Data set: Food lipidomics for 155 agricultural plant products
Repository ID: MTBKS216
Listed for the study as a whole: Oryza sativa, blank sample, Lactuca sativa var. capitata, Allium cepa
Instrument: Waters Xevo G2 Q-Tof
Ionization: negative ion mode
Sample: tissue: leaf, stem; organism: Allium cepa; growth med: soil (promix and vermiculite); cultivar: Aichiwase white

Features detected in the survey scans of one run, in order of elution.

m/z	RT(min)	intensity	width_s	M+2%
219.840	14.10	5.4e2	2	-
278.738	14.10	4.6e2	2	-
174.954	14.10	2.3e2	4	-
221.844	14.11	4.2e2	1	-
144.880	14.11	2.6e2	2	-
295.046	14.11	2.4e2	2	-
187.863	14.11	2.2e2	2	-
182.839	14.11	2.4e2	2	-
132.868	14.12	6.3e2	2	-
167.876	14.12	2.0e2	2	-
219.847	14.14	6.0e2	2	-
136.862	14.14	5.6e2	2	-
178.975	14.14	2.6e2	2	-
132.870	14.15	5.8e2	1	-
295.040	14.15	4.0e2	1	-
206.973	14.16	2.9e2	6	-
276.740	14.17	3.9e2	3	-
146.935	14.17	2.5e2	2	-
178.980	14.17	2.3e2	2	-
169.871	14.17	2.2e2	3	-
109.036	14.17	3.8e2	2	-
162.836	14.17	3.8e2	5	-
255.824	14.18	3.0e2	3	-
137.011	14.18	2.4e2	1	-
219.844	14.19	6.0e2	4	-
174.952	14.19	4.7e2	2	-
252.993	14.19	3.9e2	2	-
109.040	14.20	8.2e2	4	-
136.863	14.20	3.9e2	2	-
168.904	14.20	3.6e2	2	-
182.955	14.21	2.7e2	4	-
137.009	14.21	2.5e2	2	-
174.957	14.21	2.4e2	3	-
278.738	14.21	2.6e2	3	-
195.811	14.22	4.0e2	2	-
221.844	14.22	5.2e2	3	-
322.706	14.22	4.4e2	1	-
320.718	14.23	4.1e2	6	-
160.843	14.23	2.1e2	2	-
303.941	14.23	2.3e2	3	-
299.005	14.23	2.0e2	2	-
199.807	14.24	4.9e2	3	-
341.051	14.24	2.8e2	3	-
124.052	14.24	2.1e2	2	-
187.860	14.25	3.2e2	2	-
182.922	14.25	6.3e2	5	-
232.760	14.25	3.8e2	2	-
252.995	14.25	2.3e2	2	-
322.713	14.26	5.2e2	3	-
210.951	14.26	8.1e2	3	-
324.710	14.26	4.1e2	2	-
137.007	14.27	2.4e2	1	-
432.624	14.27	3.0e2	1	-
178.978	14.28	4.3e2	2	-
168.905	14.28	2.0e2	2	-
303.940	14.28	2.7e2	2	-
256.954	14.28	2.6e2	2	-
144.882	14.28	2.5e2	2	-
160.842	14.29	2.7e2	5	-
195.810	14.29	2.6e2	5	-
232.763	14.30	2.0e2	4	-
322.718	14.30	4.5e2	2	-
100.935	14.30	2.1e2	3	-
174.955	14.31	4.6e2	1	-
106.041	14.31	3.0e2	1	-
142.886	14.31	2.2e2	1	-
178.975	14.31	2.8e2	2	-
210.952	14.31	6.2e2	2	-
144.882	14.32	3.7e2	2	-
320.715	14.32	3.4e2	2	-
162.838	14.32	3.3e2	1	-
252.999	14.33	3.6e2	2	-
180.924	14.33	6.2e2	5	-
221.841	14.33	4.4e2	4	-
299.000	14.34	3.9e2	3	-
123.054	14.34	2.9e2	3	-
322.715	14.36	4.8e2	4	-
256.957	14.36	3.7e2	2	-
142.878	14.36	3.4e2	3	-
136.864	14.36	3.5e2	1	-
221.843	14.37	4.9e2	6	-
341.051	14.37	7.0e2	4	-
210.951	14.38	6.3e2	5	-
137.008	14.38	2.9e2	3	-
324.706	14.38	2.4e2	3	-
160.841	14.38	3.2e2	1	-
197.810	14.38	2.6e2	5	-
255.816	14.38	2.2e2	2	-
178.982	14.39	2.2e2	2	-
276.738	14.39	3.8e2	3	-
158.977	14.39	2.8e2	1	-
195.809	14.39	2.7e2	5	-
187.863	14.39	2.5e2	2	-
278.736	14.39	4.7e2	2	-
341.040	14.39	3.3e2	3	-
320.713	14.40	4.8e2	3	-
305.938	14.41	4.4e2	2	-
318.715	14.41	3.6e2	1	-
174.956	14.41	2.9e2	2	-
178.977	14.41	3.3e2	1	-
136.859	14.41	2.6e2	2	-
197.805	14.42	2.2e2	2	-
162.837	14.42	2.1e2	4	-
257.816	14.42	2.4e2	3	-
210.948	14.43	4.9e2	2	-
169.881	14.44	2.4e2	2	-
142.879	14.44	2.2e2	2	-
199.807	14.44	2.5e2	5	-
295.039	14.44	2.3e2	2	-
166.905	14.45	2.5e2	2	-
257.822	14.45	4.5e2	1	-
160.844	14.45	3.4e2	5	-
295.046	14.45	2.7e2	2	-
174.956	14.46	4.2e2	2	-
195.813	14.46	2.6e2	3	-
253.001	14.46	3.4e2	2	-
257.817	14.49	2.2e2	2	-
